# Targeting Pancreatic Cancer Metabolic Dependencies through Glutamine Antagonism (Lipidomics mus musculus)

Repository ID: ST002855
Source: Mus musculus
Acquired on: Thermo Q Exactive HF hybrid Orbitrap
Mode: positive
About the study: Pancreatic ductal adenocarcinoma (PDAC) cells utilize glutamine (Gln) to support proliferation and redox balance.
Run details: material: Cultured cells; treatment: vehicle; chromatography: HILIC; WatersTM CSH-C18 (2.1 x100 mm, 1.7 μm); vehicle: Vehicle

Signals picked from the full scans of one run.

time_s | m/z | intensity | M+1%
47 | 355.332 | 6.2e4 | 21
49 | 413.338 | 2.8e4 | 28
50 | 550.911 | 3.8e4 | -
51 | 485.113 | 1.5e4 | -
55 | 537.879 | 1.9e5 | 18
55 | 461.285 | 1.4e5 | 23
55 | 490.338 | 8.7e4 | -
55 | 441.189 | 8.5e4 | -
55 | 597.937 | 5.3e4 | 24
55 | 555.890 | 4.8e4 | 10
55 | 578.906 | 4.0e4 | -
55 | 533.885 | 3.9e4 | 24
55 | 537.916 | 3.3e4 | -
55 | 448.291 | 2.9e4 | -
55 | 504.353 | 2.7e4 | -
55 | 554.906 | 1.4e4 | -
56 | 361.222 | 2.3e5 | 23
58 | 369.125 | 1.4e4 | -
60 | 361.235 | 1.4e4 | -
62 | 357.147 | 1.8e4 | -
64 | 383.204 | 1.2e5 | 18
64 | 461.358 | 3.3e4 | -
66 | 630.072 | 1.8e5 | 23
66 | 674.035 | 7.0e4 | -
66 | 731.994 | 1.6e4 | -
66 | 450.407 | 1.3e4 | -
67 | 608.089 | 1.7e5 | 19
67 | 652.053 | 1.5e5 | 15
67 | 352.055 | 1.3e5 | -
67 | 357.056 | 1.1e5 | -
67 | 686.099 | 7.2e4 | 28
67 | 379.038 | 4.7e4 | -
67 | 392.034 | 3.5e4 | -
67 | 708.081 | 3.4e4 | -
67 | 405.010 | 3.2e4 | -
67 | 772.002 | 3.0e4 | -
67 | 426.991 | 2.8e4 | -
67 | 589.044 | 2.1e4 | -
67 | 586.033 | 2.1e4 | -
67 | 431.996 | 2.0e4 | -
